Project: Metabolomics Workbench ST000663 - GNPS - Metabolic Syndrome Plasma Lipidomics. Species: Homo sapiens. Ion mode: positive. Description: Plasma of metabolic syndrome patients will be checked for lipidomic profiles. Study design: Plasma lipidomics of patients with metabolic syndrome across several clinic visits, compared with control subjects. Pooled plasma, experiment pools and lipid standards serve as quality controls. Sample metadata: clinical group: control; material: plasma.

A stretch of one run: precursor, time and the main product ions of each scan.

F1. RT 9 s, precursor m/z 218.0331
50-100%: 98.9700. 10-50%: 158.9864 / 158.0026 / 139.9936. 0-10%: 201.0973 / 200.0462 / 200.0120 / 177.0333 / 176.9966 / 176.0128 / 159.0220 / 140.0303 / 116.9791 / 101.0548 / 99.0048 / 97.9855 / 71.9510 / 56.9643 / 54.9850.

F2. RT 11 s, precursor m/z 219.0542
50-100%: 98.9703. 10-50%: 159.0241 / 158.9869. 0-10%: 177.0317 / 177.0133 / 176.9968 / 116.9781 / 71.9483 / 56.9636 / 54.9842.

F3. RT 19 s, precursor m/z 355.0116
50-100%: 308.9888 / 294.9731 / 247.0780. 10-50%: 310.9996 / 264.9993 / 250.9854 / 248.9714 / 204.9826 / 201.0741 / 160.0514 / 157.0879 / 143.0732 / 142.0646 / 132.0587. 0-10%: 336.9805 / 292.9928 / 266.9804 / 246.9930 / 238.9874 / 236.9705 / 229.0712 / 207.0020 / 195.9461 / 189.0779 / 187.0609 / 167.9525 / 155.0718 / 114.0461 / 102.0505 / 98.0791.

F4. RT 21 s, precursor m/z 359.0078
50-100%: 359.0066 / 199.9697 / 197.9725. 10-50%: 312.9993 / 298.9893 / 247.0921 / 198.0967 / 108.9933 / 91.9675. 0-10%: 342.0934 / 341.1806 / 341.1180 / 340.9961 / 305.9822 / 305.9671 / 303.9752 / 269.0060 / 252.9697 / 250.9791 / 216.9956 / 208.9971 / 201.0859 / 195.9011 / 180.0804 / 160.0589 / 143.0758 / 142.0764 / 140.9042 / 132.0658 / 126.0206 / 111.9711 / 110.9888 / 99.0922 / 97.0782 / 93.9635 / 55.9920.

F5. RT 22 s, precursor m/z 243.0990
50-100%: 243.1008. 10-50%: 143.0078 / 98.9829. 0-10%: 182.9791 / 161.0161 / 125.0013 / 114.8931 / 101.1017 / 100.9173 / 83.0939 / 57.0781 / 57.0702.

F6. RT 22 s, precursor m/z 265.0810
50-100%: 265.0817 / 114.8930 / 112.8965. 10-50%: 207.0179 / 166.9487 / 116.8906 / 100.9190. 0-10%: 206.9809 / 204.9806 / 204.9740 / 204.9678 / 188.8239 / 166.9590 / 159.0905 / 146.9831 / 122.9662 / 98.9178 / 91.0535.

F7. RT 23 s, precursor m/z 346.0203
50-100%: 346.0189. 10-50%: 302.0439 / 302.0284 / 284.0267 / 263.9328 / 172.9900 / 170.0241 / 165.9643 / 136.9369 / 115.1210 / 114.8922 / 112.8940 / 98.9189. 0-10%: 262.9272 / 242.0037 / 70.0663.

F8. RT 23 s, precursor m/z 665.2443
50-100%: 566.9330 / 484.9238 / 292.8768. 10-50%: 665.2418 / 567.0377 / 566.8864 / 566.7637 / 524.7281 / 508.9525 / 508.7625 / 506.9812 / 500.8607 / 496.8983 / 482.9442 / 480.9327 / 468.7841 / 466.7920 / 326.9699 / 320.9183 / 316.9223 / 315.1337 / 310.8561 / 304.9401 / 302.9451 / 300.9468 / 294.8669 / 288.8029 / 270.8328 / 268.8344 / 234.9175 / 222.9903 / 218.9371 / 138.9384 / 136.9389 / 114.8945 / 112.8943.

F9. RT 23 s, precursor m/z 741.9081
50-100%: 294.8687 / 292.8765. 10-50%: 518.6713 / 434.8283 / 332.8864 / 320.7239 / 318.7164 / 316.9270 / 310.8452 / 308.8560 / 270.8288 / 270.8219 / 268.8313 / 234.9182 / 218.9407 / 136.9412 / 112.8974. 0-10%: 638.6519 / 492.8313 / 456.8796 / 288.7881 / 286.8080 / 138.9422.

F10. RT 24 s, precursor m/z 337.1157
50-100%: 337.1181. 10-50%: 254.8532 / 238.9134 / 236.9178 / 138.9383 / 114.8916 / 112.8951. 0-10%: 301.0416 / 277.0651 / 276.8994 / 262.9262 / 262.7594 / 260.9286 / 254.9673 / 239.1110 / 238.8758 / 178.8763 / 176.8750 / 157.0428 / 140.9374 / 136.9695 / 136.9416 / 96.9306 / 96.9218.

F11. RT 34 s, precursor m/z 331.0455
50-100%: 331.0453 / 287.0545. 10-50%: 269.0440 / 251.0348 / 243.0602 / 225.0559 / 207.0482 / 181.0650 / 126.0226. 0-10%: 286.1465 / 243.0766 / 195.0468 / 183.0454 / 179.0528 / 170.0144 / 166.9478 / 165.0331 / 163.0700 / 163.0529 / 138.0201 / 128.0026 / 125.1091 / 124.0077 / 118.9959 / 112.8942 / 98.9864 / 97.9917 / 56.9737 / 56.9667.

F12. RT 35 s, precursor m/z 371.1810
50-100%: 371.1810. 10-50%: 353.0137 / 73.0317. 0-10%: 299.1494 / 271.0910 / 101.0610 / 55.0571.

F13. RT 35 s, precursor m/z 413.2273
50-100%: 353.0272. 10-50%: 371.0525 / 343.1959 / 343.1823 / 243.0993 / 143.0108 / 119.0914. 0-10%: 330.9971 / 299.1653 / 221.0595 / 165.9754 / 101.0937 / 98.9869 / 89.0605 / 57.0771.

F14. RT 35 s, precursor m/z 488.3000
50-100%: 488.2959. 10-50%: 428.0306 / 428.0043 / 119.0879 / 74.0986. 0-10%: 201.1268 / 171.0880 / 159.0829 / 135.0845.

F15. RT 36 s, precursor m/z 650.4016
50-100%: 650.4033 / 633.4050 / 454.1660 / 365.1684 / 219.1753. 10-50%: 415.2083 / 119.0861. 0-10%: 633.3767 / 455.1599 / 437.1980 / 432.2272 / 365.1914 / 265.0807 / 247.0690 / 236.1688 / 235.0780 / 135.0820.

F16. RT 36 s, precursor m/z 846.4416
50-100%: 415.2093. 10-50%: 846.4371 / 432.2361 / 119.0862. 0-10%: 413.8826 / 397.1992 / 295.1160 / 281.1379 / 135.0804.

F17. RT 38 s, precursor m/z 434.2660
50-100%: 417.2173. 10-50%: 136.0845 / 135.0805 / 120.0896 / 119.0865. 0-10%: 416.2132 / 399.2120 / 297.1228 / 296.1201 / 283.1442 / 282.1422 / 281.1401 / 147.0650 / 137.0880 / 129.0546 / 121.0929 / 108.0910 / 107.0862 / 69.0356.

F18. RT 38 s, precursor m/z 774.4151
50-100%: 432.2379 / 415.2092. 10-50%: 774.4105 / 343.1873 / 119.0856. 0-10%: 454.1661 / 453.1617 / 437.2083 / 399.4018 / 397.2357 / 397.1996 / 360.1895 / 295.1105 / 281.1349 / 243.0969 / 135.0784 / 133.0671.

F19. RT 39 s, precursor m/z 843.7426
50-100%: 453.1642. 10-50%: 429.2928 / 429.2335. 0-10%: 473.2669 / 455.1749 / 454.1879 / 454.1599 / 437.2187 / 433.2526 / 432.2295 / 429.1760 / 416.2048 / 415.2078 / 412.2051 / 119.0885.

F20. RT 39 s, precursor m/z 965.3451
50-100%: 453.1669. 10-50%: 965.3434 / 551.1460 / 437.1983. 0-10%: 905.3451 / 905.3175 / 903.0916 / 867.4225 / 867.3641 / 551.2494 / 491.1174.

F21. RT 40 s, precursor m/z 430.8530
50-100%: 413.2266 / 343.1843 / 299.1629. 10-50%: 415.2090 / 413.1933 / 395.3331 / 395.1796 / 344.2016 / 279.1190 / 243.0989 / 135.0843 / 119.0922 / 119.0852 / 88.1143. 0-10%: 413.1693 / 412.3449 / 395.2910 / 377.3407 / 127.0388 / 91.0540 / 83.0902.

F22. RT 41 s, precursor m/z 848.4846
50-100%: 417.2186 / 416.2158 / 415.2121. 10-50%: 434.2453 / 433.2422 / 432.2386 / 119.0867. 0-10%: 398.2048 / 296.1213 / 295.1180 / 283.1448 / 282.1427 / 281.1395 / 136.0842 / 135.0812 / 120.0901.

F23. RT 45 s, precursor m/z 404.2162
50-100%: 387.1922 / 331.1307. 10-50%: 175.0158. 0-10%: 404.2187 / 275.0681 / 231.0777 / 227.0462 / 83.0502.

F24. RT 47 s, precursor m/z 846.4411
50-100%: 415.2118. 10-50%: 846.4390 / 432.2383 / 119.0868. 0-10%: 397.2005 / 295.1185 / 281.1392 / 135.0813.

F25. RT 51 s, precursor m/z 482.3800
50-100%: 465.3556 / 447.3473. 10-50%: 482.3802 / 429.3365 / 422.2167 / 419.3577 / 411.3297 / 401.3418 / 387.3306 / 283.1753. 0-10%: 465.2057 / 440.2285 / 409.0539 / 402.2843 / 401.3573 / 391.3580 / 383.3335 / 363.2874 / 357.0775 / 317.2424 / 315.2276 / 313.2652 / 309.2130 / 293.2099 / 287.1449 / 279.2322 / 265.2199 / 243.1769 / 215.1424 / 187.1496 / 161.1285 / 147.1195 / 145.0989 / 135.1173 / 121.1051.

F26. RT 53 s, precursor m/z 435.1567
50-100%: 435.1588. 10-50%: 321.1454. 0-10%: 418.2263 / 417.2155 / 282.1378 / 256.9612 / 221.0555 / 203.0419 / 146.9841 / 135.0790 / 120.0874 / 119.0857 / 115.0808.

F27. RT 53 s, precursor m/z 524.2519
50-100%: 451.1630. 10-50%: 395.1007 / 387.1913 / 331.1297. 0-10%: 524.2521 / 507.2243 / 433.1527 / 377.0912 / 369.1832 / 339.0371 / 321.0248 / 313.1241 / 275.0674 / 231.0779 / 175.0163 / 165.0289.

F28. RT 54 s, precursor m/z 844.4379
50-100%: 413.2294. 10-50%: 432.2378 / 430.2549 / 415.2118 / 115.0761. 0-10%: 844.4493 / 460.2756 / 453.1686 / 431.2650 / 430.2218 / 414.2405 / 299.1628 / 281.1346 / 279.1246 / 263.1263 / 119.0855.

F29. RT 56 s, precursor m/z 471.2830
50-100%: 471.2841. 10-50%: 59.0627. 0-10%: 462.8305 / 454.3519 / 454.3236 / 453.3419 / 453.1603 / 436.3532 / 418.3362 / 411.2036 / 411.1719 / 411.0514 / 375.1732 / 373.1383 / 328.2057 / 192.9992 / 184.0730 / 177.1110 / 115.0759 / 89.0591 / 57.0730.

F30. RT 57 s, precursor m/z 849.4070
50-100%: 435.2122 / 435.1585. 10-50%: 453.1662 / 451.1854 / 437.1905 / 321.1441. 0-10%: 481.1954 / 455.2024 / 436.2137 / 436.1628 / 434.1873 / 417.2202 / 416.2123 / 415.2174 / 337.1185 / 323.1436 / 203.0455.

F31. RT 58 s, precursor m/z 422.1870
50-100%: 405.1603 / 349.0954. 10-50%: 422.1863 / 293.0352 / 227.0414 / 175.0146. 0-10%: 349.0724 / 119.0276.

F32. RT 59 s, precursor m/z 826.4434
50-100%: 809.4969. 10-50%: 826.4374 / 513.1810 / 430.2465 / 414.2248 / 413.2316 / 397.2016 / 115.0772. 0-10%: 514.3518 / 514.3358 / 514.1646 / 497.1025 / 454.1590 / 213.0766.

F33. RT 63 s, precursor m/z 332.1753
50-100%: 315.1489 / 151.0284 / 150.0263 / 149.0229 / 92.0584 / 91.0552. 10-50%: 207.0906 / 206.0886 / 93.0611. 0-10%: 332.1768 / 314.1471 / 241.0771 / 240.0710 / 205.0853 / 123.0323 / 122.0328 / 121.0270 / 66.0435 / 65.0399.

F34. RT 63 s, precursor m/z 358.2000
50-100%: 358.2036 / 313.1447. 10-50%: 341.0946 / 205.0834 / 149.0228 / 91.0545. 0-10%: 297.9958 / 256.9590 / 255.1127 / 239.0674 / 229.0414 / 215.0230 / 196.9191 / 152.0606 / 119.0856.

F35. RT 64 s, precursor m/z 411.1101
50-100%: 411.1112. 10-50%: 279.0553 / 261.0387 / 235.0626 / 217.0507. 0-10%: 313.0476 / 297.0622 / 295.0305 / 261.0524 / 253.0805 / 217.0725 / 179.0043 / 168.8612 / 147.0139 / 131.0386 / 111.0137 / 91.0557.

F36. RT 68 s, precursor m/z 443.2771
50-100%: 443.2763. 10-50%: 145.1218 / 89.0609. 0-10%: 399.2364 / 398.1979 / 355.2303 / 343.1872 / 299.1633 / 269.1142 / 264.1434 / 263.1339 / 243.0946 / 199.0721 / 190.9919 / 187.0344 / 143.0113 / 130.9336 / 124.9970 / 119.0860 / 101.0964 / 89.1159 / 88.1132 / 57.0735.

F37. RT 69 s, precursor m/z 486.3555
50-100%: 486.3534 / 88.1128. 10-50%: 399.2491. 0-10%: 299.1614 / 199.0714.

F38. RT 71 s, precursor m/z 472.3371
50-100%: 472.3415. 10-50%: 401.3386 / 399.2488 / 391.3538 / 299.1602 / 74.0975. 0-10%: 455.3882 / 455.3626 / 455.2407 / 419.3701 / 413.1218 / 412.1414 / 412.1184 / 412.1012 / 395.3512 / 391.3778 / 383.3185 / 199.0690 / 149.0229 / 137.1307 / 133.0634 / 119.0787 / 107.0847 / 59.0661.

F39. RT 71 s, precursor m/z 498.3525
50-100%: 399.2510 / 338.1077 / 337.1098. 10-50%: 498.3531 / 299.1607 / 282.0514 / 199.0719 / 162.9456 / 100.1131. 0-10%: 481.3764 / 463.3755 / 399.2812 / 398.1342 / 355.1041 / 300.0522 / 299.0590 / 281.0471 / 281.0318 / 280.0593 / 279.2345 / 237.0234 / 225.0945 / 180.9576 / 163.9506 / 143.0116 / 118.9163 / 101.0990 / 91.0555 / 89.0613 / 57.0712 / 55.0571.

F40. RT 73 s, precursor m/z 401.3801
50-100%: 301.1668. 10-50%: 300.1653 / 299.1617 / 201.0773 / 200.0755 / 199.0723. 0-10%: 345.1902 / 245.1023 / 227.0934 / 226.0908 / 145.0129 / 144.0136 / 143.0097 / 125.0000 / 103.1020 / 102.0995 / 101.0961 / 100.9883 / 98.9844 / 84.0894 / 83.0859 / 58.0754 / 57.0718 / 55.0566.
